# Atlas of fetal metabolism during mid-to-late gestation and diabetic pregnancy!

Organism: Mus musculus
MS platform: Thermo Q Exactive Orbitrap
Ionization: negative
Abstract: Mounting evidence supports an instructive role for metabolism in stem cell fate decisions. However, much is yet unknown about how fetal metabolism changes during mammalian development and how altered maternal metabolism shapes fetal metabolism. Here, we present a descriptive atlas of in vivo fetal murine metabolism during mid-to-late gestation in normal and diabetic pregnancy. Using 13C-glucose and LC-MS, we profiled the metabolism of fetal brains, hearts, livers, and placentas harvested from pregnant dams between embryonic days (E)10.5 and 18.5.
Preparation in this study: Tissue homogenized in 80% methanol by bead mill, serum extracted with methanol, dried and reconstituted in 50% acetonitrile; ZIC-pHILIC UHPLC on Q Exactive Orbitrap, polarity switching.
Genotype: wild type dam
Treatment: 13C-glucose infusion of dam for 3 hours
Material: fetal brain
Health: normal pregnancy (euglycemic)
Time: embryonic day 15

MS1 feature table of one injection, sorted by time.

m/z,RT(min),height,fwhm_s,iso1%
243.0767,13.11,1.3e4,20,-
258.9206,13.16,3.3e4,168,-
182.9466,13.16,2.3e4,38,-
310.9017,13.16,2.0e4,112,-
184.9516,13.16,1.9e4,80,-
178.9022,13.16,1.6e4,207,-
76.9900,13.16,1.6e4,330,-
449.1041,13.22,1.9e5,17,20
224.0482,13.22,3.8e4,17,-
471.0864,13.22,3.0e4,17,-
152.9258,13.22,2.6e4,176,-
208.9339,13.22,2.0e4,147,-
238.8881,13.22,1.4e4,41,-
139.0057,13.28,1.7e4,172,-
182.9564,13.33,7.3e4,76,-
74.9924,13.40,8.7e4,344,-
194.9392,13.40,2.8e4,190,-
328.0579,13.40,1.3e4,162,-
250.0362,13.46,5.7e4,222,-
174.9170,13.46,1.3e4,201,-
206.0459,13.51,6.4e4,222,-
132.9830,13.51,3.9e4,176,-
152.9699,13.51,1.8e4,179,-
258.8913,13.51,1.5e4,205,-
242.9133,13.51,1.2e4,205,-
158.9428,13.58,5.3e4,222,-
298.9130,13.58,3.4e4,183,-
158.9749,13.58,3.2e4,215,-
320.8955,13.58,1.4e4,148,-
176.9410,13.63,4.3e4,208,-
192.9186,13.63,2.7e4,187,-
182.9794,13.63,1.7e4,60,-
236.9209,13.63,1.1e4,180,-
182.9306,13.69,3.5e4,102,-
168.9477,13.69,1.2e4,169,-
183.0281,13.75,9.8e4,39,-
286.0128,13.75,1.5e4,179,-
146.9197,13.75,1.4e4,18,-
297.1525,13.75,1.3e4,229,-
118.9409,13.81,7.2e4,29,-
282.8553,13.81,4.2e4,29,-
268.0708,13.81,2.9e4,179,-
95.0037,13.81,2.4e4,189,-
300.8533,13.81,2.4e4,22,-
325.1837,13.81,2.0e4,259,-
378.8427,13.81,1.6e4,32,-
138.9310,13.81,1.6e4,29,-
276.8472,13.81,1.4e4,21,-
380.8317,13.81,1.1e4,35,-
322.8475,13.81,1.1e4,32,-
260.8733,13.87,1.4e5,29,-
184.8955,13.87,2.4e4,14,-
278.8712,13.87,1.9e4,22,-
180.9512,13.87,1.5e4,225,-
358.8500,13.87,1.4e4,22,-
94.9821,13.87,1.2e4,53,-
484.8786,13.93,1.4e4,71,-
182.9877,13.99,7.9e4,107,-
388.8912,13.99,1.5e4,107,-
358.8373,14.05,3.4e4,43,-
94.9690,14.05,2.2e4,86,-
380.8194,14.05,2.2e4,25,-
186.9034,14.05,1.4e4,25,-
384.8034,14.05,1.3e4,25,-
158.9242,14.11,1.2e5,29,-
340.8392,14.11,1.1e5,25,-
178.9143,14.11,3.2e4,29,-
362.8214,14.11,3.0e4,29,-
184.9330,14.11,3.0e4,29,-
75.9932,14.11,1.3e4,334,-
438.8164,14.11,1.1e4,32,-
406.9016,14.17,1.2e5,145,22
184.9369,14.17,1.6e4,50,-
134.9597,14.40,5.9e4,238,-
182.9384,14.40,4.0e4,25,-
174.9402,14.40,1.5e4,163,-
182.8971,14.47,8.1e4,22,-
184.9889,14.47,2.8e4,39,-
182.9457,14.52,1.4e4,43,-
237.0909,14.52,1.2e4,228,-
290.0165,14.58,1.5e4,187,-
398.8235,14.64,7.0e4,29,-
209.8923,14.64,2.1e4,25,-
420.8055,14.64,1.6e4,25,-
182.9553,14.70,5.4e4,110,-
184.9861,14.70,2.9e4,60,-
184.8952,14.70,2.7e4,32,-
214.9329,14.70,2.3e4,183,-
94.9553,14.70,1.7e4,32,-
198.9079,14.70,1.3e4,22,-
94.9822,14.70,1.2e4,99,-
182.8983,14.76,8.3e4,18,-
182.9908,14.76,8.2e4,14,-
350.8939,14.76,1.2e4,149,-
140.9643,14.82,1.5e5,219,-
251.9467,14.82,2.1e4,156,-
182.9795,14.82,1.9e4,43,-
305.9940,14.82,1.7e4,184,-
150.9368,14.82,1.6e4,183,-
272.9161,14.82,1.4e4,121,-
182.9357,14.88,9.3e4,107,-
184.9321,14.88,2.8e4,50,-
235.9530,14.94,5.4e4,110,-
165.9422,14.94,1.5e4,215,-
188.9535,15.00,2.3e4,190,-
348.8606,15.00,1.3e4,82,-
328.9245,15.06,1.6e5,163,18
430.8723,15.06,1.2e4,170,-
250.9472,15.12,2.1e5,177,-
148.9606,15.12,3.8e4,176,-
280.9050,15.12,3.0e4,195,-
172.9754,15.12,2.6e4,183,-
372.8758,15.12,2.3e4,106,-
252.9433,15.12,2.0e4,138,-
388.8533,15.12,1.3e4,149,-
313.9305,15.12,1.2e4,124,-
392.8628,15.18,3.0e4,150,24
316.8815,15.18,1.2e4,167,-
255.9181,15.18,1.2e4,167,-
414.8444,15.24,2.2e4,153,-
256.8902,15.24,1.7e4,177,-
234.9319,15.24,1.7e4,191,-
314.8856,15.29,7.6e4,171,-
190.9179,15.29,1.6e4,176,-
154.9710,15.29,1.5e4,114,-
198.9485,15.29,1.1e4,142,-
182.8966,15.35,8.8e4,42,-
154.9585,15.35,4.5e4,153,-
142.9619,15.35,2.5e4,226,-
270.8926,15.35,1.4e4,74,-
254.9186,15.41,1.3e5,153,-
141.9651,15.41,2.0e4,219,-
172.9162,15.41,1.9e4,194,-
212.9496,15.41,1.8e4,146,-
215.0465,15.41,1.1e4,198,-
156.9419,15.47,1.8e5,215,-
192.9749,15.47,1.4e4,96,-
118.0077,15.47,1.2e4,167,-
172.9692,15.53,1.7e5,178,-
95.0041,15.53,2.0e4,85,-
276.9259,15.53,1.3e4,92,-
152.9823,15.59,1.8e4,157,-
238.9480,15.59,1.8e4,202,-
254.9310,15.59,1.1e4,124,-
315.8850,15.65,1.4e4,138,-
180.9571,15.70,1.3e5,208,14
354.8781,15.76,4.8e4,132,27
336.8676,15.76,3.1e4,132,-
182.9388,15.76,2.6e4,25,-
114.9503,15.76,2.2e4,252,-
280.8728,15.76,1.3e4,198,-
276.9009,15.83,2.0e4,85,-
300.9038,15.83,1.7e4,60,-
294.9110,15.88,3.5e4,64,-
376.8599,15.88,3.3e4,71,-
520.8085,15.88,1.7e4,56,-
272.0184,15.94,2.3e4,212,-
227.9152,15.94,1.6e4,46,-
320.8903,16.00,1.8e4,64,-
304.9197,16.00,1.2e4,75,-
231.9145,16.00,1.2e4,85,-
460.8414,16.06,2.0e4,70,-
271.9076,16.06,1.5e4,43,-
156.9508,16.06,1.3e4,67,-
346.8763,16.06,1.3e4,132,-
206.9365,16.12,2.6e4,191,-
316.8926,16.12,1.5e4,43,-
344.8522,16.12,1.5e4,53,-
222.9143,16.18,1.3e5,195,-
194.9514,16.18,9.2e4,124,-
224.9149,16.18,5.7e4,64,-
182.9557,16.18,5.5e4,103,-
234.9442,16.18,3.8e4,53,-
290.0288,16.18,3.4e4,205,-
189.9577,16.18,2.3e4,208,-
342.8723,16.18,2.1e4,46,-
247.9115,16.18,2.0e4,46,-
224.9471,16.18,1.6e4,191,-
323.8735,16.18,1.4e4,39,-
258.9474,16.18,1.3e4,57,-
330.9129,16.18,1.1e4,202,-
246.9293,16.24,1.5e5,64,13
328.8784,16.24,8.2e4,50,-
312.9013,16.24,7.5e4,50,-
262.9076,16.24,5.6e4,53,-
312.0107,16.24,5.1e4,66,-
264.9079,16.24,4.3e4,46,-
306.8968,16.24,3.6e4,60,-
288.8862,16.24,3.5e4,53,-
300.9161,16.24,3.0e4,39,-
185.0254,16.24,2.5e4,99,-
260.9230,16.24,2.3e4,49,-
286.9220,16.24,2.0e4,43,-
343.8701,16.24,1.4e4,32,-
282.9055,16.24,1.3e4,110,-
352.8934,16.30,4.6e4,35,-
418.8654,16.30,4.4e4,24,-
377.9823,16.30,3.3e4,46,-
426.8545,16.30,3.0e4,32,-
448.8364,16.30,2.5e4,21,-
100.9709,16.30,2.3e4,41,-
330.8800,16.30,2.3e4,28,-
482.8250,16.30,2.2e4,31,-
335.8820,16.30,2.1e4,14,-
421.8497,16.30,2.0e4,17,-
429.8365,16.30,1.8e4,25,-
300.8935,16.30,1.6e4,35,-
382.8645,16.30,1.4e4,39,-
295.9222,16.30,1.3e4,32,-
386.8619,16.30,1.2e4,25,-
266.9288,16.35,8.8e4,41,-
372.8926,16.35,6.7e4,28,-
250.9200,16.35,6.6e4,21,-
394.8494,16.35,6.3e4,39,-
332.9004,16.35,6.1e4,24,-
434.8416,16.35,4.2e4,21,-
306.9212,16.35,3.6e4,24,-
378.8727,16.35,3.6e4,21,-
370.8717,16.35,3.6e4,21,-
239.9289,16.35,3.2e4,21,-
143.9143,16.35,3.0e4,24,-
371.8695,16.35,2.8e4,10,-
500.8128,16.35,2.8e4,18,-
436.8435,16.35,2.8e4,14,-
258.9088,16.35,2.6e4,21,-
458.8274,16.35,2.2e4,27,-
417.9748,16.35,2.0e4,25,-
524.8291,16.35,1.9e4,14,-
238.9125,16.35,1.9e4,14,-
454.8390,16.35,1.8e4,17,-
352.8623,16.35,1.6e4,14,-
238.8911,16.35,1.5e4,45,-
333.8796,16.35,1.4e4,21,-
532.8194,16.35,1.2e4,21,-
303.9019,16.41,9.4e4,17,-
344.8762,16.41,9.4e4,20,-
291.8948,16.41,9.1e4,17,-
182.9915,16.41,9.1e4,41,-
356.8842,16.41,9.1e4,20,-
409.8662,16.41,9.1e4,17,-
389.8690,16.41,8.5e4,17,-
495.8337,16.41,8.1e4,20,-
311.8906,16.41,7.2e4,24,-
397.8582,16.41,7.0e4,24,-
417.8542,16.41,7.0e4,17,-
364.8721,16.41,7.0e4,20,-
450.8406,16.41,6.6e4,20,-
438.8642,16.41,6.0e4,24,-
373.8846,16.41,5.9e4,17,-
384.8754,16.41,3.6e4,20,-
283.9060,16.41,3.6e4,21,-
320.9024,16.41,3.4e4,20,-
478.8565,16.41,3.1e4,17,-
346.8874,16.41,2.9e4,17,-
432.8571,16.41,2.8e4,24,-
292.9090,16.41,2.5e4,35,-
313.9017,16.41,2.5e4,21,-
406.8693,16.41,2.4e4,28,-
606.7776,16.41,2.3e4,14,-
462.8485,16.47,7.7e4,20,-
515.8298,16.47,6.0e4,20,-
366.8845,16.47,5.2e4,20,-
548.8156,16.47,5.2e4,17,-
419.8659,16.47,4.9e4,17,-
568.8123,16.47,4.9e4,14,-
523.8186,16.47,4.8e4,17,-
470.8356,16.47,4.8e4,20,-
503.8224,16.47,4.7e4,24,-
556.8036,16.47,4.6e4,20,-
538.8195,16.47,4.4e4,17,-
399.8695,16.47,4.2e4,17,-
505.8334,16.47,3.9e4,17,-
485.8374,16.47,3.9e4,14,-
184.9332,16.47,3.5e4,62,-
376.8655,16.47,3.5e4,17,-
576.8001,16.47,3.1e4,14,-
496.3349,16.47,2.4e4,14,-
184.9538,16.47,2.2e4,34,-
513.8203,16.47,2.2e4,24,-
184.9513,16.47,2.1e4,98,-
416.8634,16.47,1.9e4,14,-
930.6881,16.53,2.1e5,17,12
665.7771,16.53,2.0e5,17,-
579.8086,16.53,1.9e5,17,19
654.7855,16.53,1.5e5,17,-
632.7899,16.53,1.4e5,17,-
484.8495,16.53,1.4e5,24,-
100.9963,16.53,1.1e5,34,-
182.9360,16.53,1.0e5,55,-
771.7413,16.53,9.8e4,17,-
348.3868,16.53,8.8e4,20,64
401.3688,16.53,8.6e4,20,-
314.8992,16.53,8.2e4,24,-
526.8265,16.53,7.2e4,17,-
908.7045,16.53,6.9e4,17,-
453.8492,16.53,6.9e4,20,-
601.8020,16.53,6.9e4,20,-
696.7739,16.53,6.3e4,13,-
707.7664,16.53,5.7e4,13,-
760.7487,16.53,5.7e4,13,-
609.7880,16.53,4.9e4,20,-
452.8515,16.53,4.9e4,17,-
560.3147,16.53,4.1e4,17,-
652.7893,16.53,3.9e4,17,-
590.8145,16.53,3.7e4,20,-
343.8956,16.53,3.5e4,27,-
643.7950,16.53,3.5e4,13,-
866.7129,16.53,3.4e4,13,-
333.8979,16.53,2.8e4,17,-
758.7504,16.53,2.8e4,17,-
611.7971,16.53,2.5e4,13,-
580.3105,16.53,2.4e4,13,-
655.2862,16.53,2.2e4,13,-
788.7344,16.53,2.0e4,13,-
182.9801,16.53,1.7e4,163,-
546.8235,16.58,1.8e5,24,-
685.7723,16.58,1.7e5,17,-
738.7550,16.58,1.1e5,17,-
134.9842,16.58,1.1e5,37,-
277.9242,16.58,9.9e4,30,-
378.8851,16.58,8.8e4,30,-
791.7387,16.58,6.8e4,17,-
368.3828,16.58,6.2e4,24,67
779.7287,16.58,5.8e4,13,-
802.7403,16.58,5.2e4,13,-
160.9635,16.58,5.1e4,51,-
715.7523,16.58,4.7e4,20,-
666.2794,16.58,3.8e4,13,-
852.7089,16.58,3.6e4,13,-
440.8850,16.58,3.3e4,27,-
144.9542,16.58,2.8e4,58,-
566.8025,16.58,1.9e4,31,-
100.9950,16.64,2.0e5,17,-
96.9869,16.64,1.8e5,24,-
101.0115,16.64,1.5e5,37,-
620.7818,16.64,1.3e5,14,-
122.9807,16.64,1.3e5,17,-
100.0002,16.64,1.2e5,30,-
200.9564,16.64,1.2e5,66,-
673.7639,16.64,1.1e5,17,-
567.7998,16.64,9.7e4,17,-
587.7952,16.64,9.6e4,17,-
693.7590,16.64,9.2e4,17,42
100.9806,16.64,9.2e4,20,-
122.9507,16.64,8.4e4,17,-
182.9551,16.64,7.9e4,104,-
640.7766,16.64,7.7e4,17,-
726.7466,16.64,7.5e4,17,-
268.9239,16.64,6.7e4,30,-
188.9662,16.64,5.8e4,17,-
237.9314,16.64,5.5e4,27,-
746.7447,16.64,5.3e4,13,-
82.9732,16.64,4.8e4,17,-
461.8361,16.64,4.7e4,17,-
187.9542,16.64,4.6e4,20,-
768.7354,16.64,4.5e4,17,-
246.9418,16.64,4.3e4,27,-
188.9093,16.64,4.2e4,27,-
166.9794,16.64,4.2e4,17,-
81.9896,16.64,3.6e4,37,-
143.0312,16.64,3.6e4,30,-
184.9866,16.64,3.5e4,20,-
832.7097,16.64,3.5e4,17,-
144.9930,16.64,3.4e4,20,-
924.6765,16.64,3.3e4,20,-
184.9941,16.64,3.2e4,17,-
100.9772,16.64,3.0e4,27,-
140.9948,16.64,3.0e4,14,-
757.7446,16.64,2.9e4,17,-
100.9921,16.64,2.8e4,30,-
184.9384,16.64,2.5e4,24,-
359.8907,16.64,2.2e4,24,-
821.7183,16.64,2.1e4,17,-
564.7914,16.64,2.1e4,27,-
456.8334,16.69,2.2e5,17,-
840.6975,16.69,2.0e5,14,-
522.8048,16.69,2.0e5,14,-
734.7330,16.69,1.4e5,17,-
562.7974,16.69,1.0e5,14,-
946.6614,16.69,9.6e4,14,-
500.8233,16.69,8.1e4,14,-
670.7590,16.69,5.9e4,14,-
356.9030,16.69,5.8e4,30,-
147.9615,16.69,5.3e4,24,-
409.3558,16.69,4.5e4,14,79
178.9744,16.69,4.3e4,59,-
648.7643,16.69,4.0e4,14,-
165.9721,16.69,3.9e4,24,-
84.9893,16.69,3.8e4,24,-
228.9568,16.69,3.1e4,20,-
99.0413,16.69,3.1e4,20,-
114.9999,16.69,2.8e4,72,-
228.8400,16.69,2.2e4,24,-
100.9580,16.75,1.7e5,17,-
100.9727,16.75,1.7e5,27,-
538.7784,16.75,1.4e5,14,-
182.8983,16.75,1.0e5,37,-
123.0033,16.75,9.6e4,17,-
122.9614,16.75,6.8e4,20,-
124.0002,16.75,6.6e4,30,-
